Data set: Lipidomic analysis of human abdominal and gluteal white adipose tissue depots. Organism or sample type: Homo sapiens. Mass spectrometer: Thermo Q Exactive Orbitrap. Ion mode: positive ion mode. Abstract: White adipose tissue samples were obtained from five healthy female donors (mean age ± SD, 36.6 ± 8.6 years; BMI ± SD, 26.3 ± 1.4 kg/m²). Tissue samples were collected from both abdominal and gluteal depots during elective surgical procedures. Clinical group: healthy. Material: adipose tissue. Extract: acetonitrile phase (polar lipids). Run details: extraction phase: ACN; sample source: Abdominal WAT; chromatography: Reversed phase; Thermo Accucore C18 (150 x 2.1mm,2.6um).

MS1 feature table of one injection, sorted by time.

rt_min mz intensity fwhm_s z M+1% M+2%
7.03 573.8511 9.9e4 293 - - -
7.03 354.8952 7.7e4 235 - - -
7.03 478.8450 7.6e4 219 - - -
7.03 683.3682 6.8e4 59 - - -
7.03 301.2937 5.8e4 70 - - -
7.03 342.8695 5.6e4 99 - - -
7.03 368.2205 5.1e4 48 - - -
7.03 647.3852 4.9e4 35 - - -
7.03 475.3108 4.4e4 22 - - -
7.08 430.9149 5.8e5 254 - - -
7.08 362.9270 5.0e5 283 - - -
7.08 647.5137 4.3e5 13 1 38 -
7.08 420.8859 3.2e5 254 - - -
7.08 464.4322 3.1e5 40 1 28 -
7.08 447.9051 2.9e5 240 - - -
7.08 326.3425 2.4e5 51 - - -
7.08 488.8737 2.1e5 251 - - -
7.08 436.8716 1.9e5 299 - - -
7.08 515.8931 1.7e5 277 - - -
7.08 491.4069 1.6e5 24 - - -
7.08 504.8606 1.4e5 288 - - -
7.08 505.8647 1.2e5 267 - - -
7.08 756.5559 1.1e5 19 - - -
7.08 572.8479 9.9e4 259 - - -
7.08 659.2885 8.5e4 38 - - -
7.08 964.7840 8.1e4 13 - - -
7.08 490.8708 7.3e4 193 - - -
7.08 412.8540 6.0e4 193 - - -
7.08 824.5817 5.7e4 54 - - -
7.08 427.8474 5.3e4 83 - - -
7.12 300.8960 3.0e5 352 1 18 -
7.12 517.9039 1.6e5 53 - - -
7.12 371.1021 1.5e5 32 - - -
7.12 971.7537 1.4e5 24 1 65 -
7.12 612.1653 1.1e5 30 1 63 -
7.12 410.8571 9.1e4 243 - - -
7.12 741.4939 7.3e4 11 - - -
7.12 294.2412 6.5e4 62 - - -
7.12 365.2784 6.5e4 24 - - -
7.12 782.5702 6.3e4 32 - - -
7.12 546.8329 5.9e4 184 - - -
7.12 396.9079 5.1e4 59 - - -
7.12 373.9007 5.1e4 43 - - -
7.17 445.3688 2.3e5 11 - - -
7.17 379.9174 2.0e5 293 - - -
7.17 400.4160 1.1e5 32 - - -
7.17 758.5705 8.7e4 37 1 57 -
7.17 355.0706 7.7e4 19 - - -
7.17 969.7395 7.6e4 16 1 87 -
7.17 420.2981 6.0e4 27 - - -
7.17 511.8206 5.3e4 59 - - -
7.17 630.8063 5.3e4 70 - - -
7.17 726.0242 5.0e4 35 - - -
7.17 292.8641 4.9e4 102 - - -
7.17 432.3331 4.5e4 24 - - -
7.17 682.5998 4.4e4 37 - - -
7.21 647.4241 2.8e5 11 - - -
7.21 710.4919 1.1e5 13 - - -
7.21 561.1110 4.4e4 29 - - -
7.26 420.4059 2.6e5 40 1 26 -
7.26 427.3583 2.2e5 19 - - -
7.26 403.3792 8.1e4 40 - - -
7.26 558.4741 5.4e4 16 - - -
7.26 453.3989 4.7e4 61 - - -
7.26 641.3981 4.4e4 32 - - -
7.30 640.8354 6.4e4 139 - - -
7.30 784.5859 5.8e4 43 - - -
7.35 261.0931 4.5e4 19 - - -
7.35 623.4541 4.4e4 29 - - -
7.39 776.5804 2.2e5 19 1 43 -
7.39 510.3572 6.3e4 13 - - -
7.43 385.1549 5.2e4 53 - - -
7.43 270.2151 4.7e4 35 - - -
7.43 628.8611 4.7e4 27 - - -
7.43 293.1743 4.5e4 43 - - -
7.43 374.8401 4.3e4 24 - - -
7.48 537.3145 3.3e5 11 - - -
7.48 582.3729 2.8e5 11 - - -
7.48 583.3787 2.4e5 328 - - -
7.48 426.3226 1.8e5 21 2 62 -
7.48 351.1000 1.6e5 139 - - -
7.48 851.6379 1.3e5 13 - - -
7.48 270.9782 1.0e5 318 - - -
7.48 359.3529 9.9e4 43 - - -
7.48 915.6705 8.1e4 11 - - -
7.48 859.6084 5.9e4 16 - - -
7.48 381.3353 5.7e4 27 - - -
7.48 532.8834 4.6e4 43 - - -
7.52 376.3794 1.0e5 38 - - -
7.57 435.3271 1.7e5 8 - - -
7.57 556.8613 1.6e5 246 - - -
7.57 385.2351 4.1e4 19 - - -
7.61 301.1416 5.9e5 193 - - -
7.61 485.3399 2.9e5 11 - - -
7.61 915.7058 2.0e5 11 - - -
7.61 859.6443 1.5e5 11 - - -
7.61 492.4423 1.0e5 11 - - -
7.61 592.4720 7.5e4 16 - - -
7.61 587.3363 6.4e4 13 - - -
7.61 576.3710 4.6e4 37 - - -
7.66 449.3571 2.8e5 38 - - -
7.66 427.3795 2.2e5 21 - - -
7.66 472.4377 1.5e5 27 - - -
7.66 444.4061 1.4e5 16 - - -
7.66 423.3277 7.6e4 11 - - -
7.66 561.3205 7.0e4 22 - - -
7.66 696.4762 5.8e4 11 - - -
7.66 349.0610 5.2e4 59 - - -
7.66 259.1910 5.2e4 126 - - -
7.66 259.9163 4.8e4 43 - - -
7.66 252.9978 4.4e4 24 - - -
7.66 686.4976 4.3e4 40 - - -
7.66 255.1961 3.8e4 27 - - -
7.70 470.4214 1.3e5 45 - - -
7.70 317.8861 1.3e5 398 - - -
7.70 556.3655 9.2e4 27 1 55 -
7.70 709.8266 5.5e4 104 - - -
7.70 287.2225 5.1e4 35 - - -
7.70 301.2937 4.8e4 59 - - -
7.70 341.2331 4.4e4 45 - - -
7.70 708.8220 4.3e4 43 - - -
7.75 661.5296 3.5e5 16 1 38 -
7.75 425.3639 2.2e5 51 1 25 -
7.75 802.5965 2.0e5 46 1 45 -
7.75 778.5395 1.2e5 40 1 55 -
7.75 307.1909 8.8e4 70 - - -
7.75 562.8188 7.2e4 171 1 51 -
7.75 758.4993 6.4e4 11 - - -
7.75 719.8556 6.1e4 153 - - -
7.75 505.8926 5.3e4 37 - - -
7.75 589.8390 5.2e4 35 - - -
7.79 800.5820 3.5e5 19 1 43 -
7.79 506.4220 2.9e5 35 1 33 -
7.79 641.8392 7.3e4 155 - - -
7.79 642.4719 3.9e4 32 - - -
7.84 414.4317 2.6e5 32 1 29 -
7.84 535.4009 2.1e5 11 - - -
7.84 419.3528 8.7e4 13 - - -
7.84 317.1156 7.1e4 126 - - -
7.84 261.1119 6.7e4 222 - - -
7.84 824.5828 6.4e4 13 - - -
7.84 480.8418 4.9e4 54 - - -
7.84 284.9108 4.8e4 72 - - -
7.84 598.4452 4.4e4 27 - - -
7.84 659.5155 4.0e4 19 - - -
7.84 333.3353 3.8e4 24 - - -
7.88 461.3639 4.5e5 40 - - -
7.88 790.5602 8.9e4 13 - - -
7.88 719.5714 8.4e4 16 - - -
7.88 337.2357 5.6e4 120 - - -
7.88 760.8239 4.3e4 19 - - -
7.93 804.5555 4.0e5 29 1 47 -
7.93 499.3205 1.4e5 32 - - -
7.93 687.5451 1.2e5 24 1 37 -
7.93 512.4686 7.5e4 13 - - -
7.93 614.8201 4.7e4 45 - - -
7.97 352.3582 9.6e4 32 - - -
7.97 363.3112 5.3e4 67 - - -
7.97 424.2035 4.9e4 53 - - -
8.02 433.3667 7.3e4 21 - - -
8.02 408.9201 4.9e4 91 - - -
8.02 659.2891 4.1e4 27 - - -
8.06 808.5142 2.2e5 11 1 48 -
8.06 717.5562 7.4e4 13 - - -
8.06 516.3928 5.4e4 11 - - -
8.06 491.3764 4.1e4 29 - - -
8.10 854.5710 2.1e5 13 1 50 -
8.10 612.5575 6.9e4 126 - - -
8.10 496.5104 5.9e4 56 - - -
8.10 826.5970 5.6e4 27 - - -
8.10 666.4534 5.1e4 16 - - -
8.15 907.5325 5.7e5 13 1 51 -
8.15 859.5346 4.7e5 11 - - -
8.15 625.5205 4.4e5 13 1 42 -
8.15 885.5506 4.1e5 13 1 53 -
8.15 903.5016 3.0e5 11 - - -
8.15 929.5146 2.9e5 11 1 60 -
8.15 545.3828 1.4e5 24 - - -
8.15 568.4583 7.5e4 13 - - -
8.15 421.3360 6.3e4 144 - - -
8.15 584.3810 5.8e4 137 - - -
8.19 850.2527 5.9e5 11 1 67 59
8.19 881.5167 5.4e5 11 1 53 -
8.19 355.2848 5.1e5 27 1 20 -
8.19 599.5048 5.0e5 11 - - -
8.19 530.4427 2.9e5 19 1 35 -
8.19 686.1832 9.7e4 16 - - -
8.19 558.4737 8.7e4 16 - - -
8.19 322.1863 7.1e4 211 - - -
8.19 351.2438 5.9e4 69 - - -
8.19 494.3545 5.6e4 29 - - -
8.24 419.3525 1.5e5 11 - - -
8.24 834.5303 1.4e5 16 1 50 -
8.24 687.1846 7.1e4 11 - - -
8.24 312.2536 7.0e4 230 - - -
8.24 562.5682 6.6e4 13 - - -
8.24 271.1904 3.9e4 27 - - -
8.28 776.5803 1.3e5 27 - - -
8.28 762.5444 6.1e4 13 - - -
8.28 651.3369 5.0e4 40 - - -
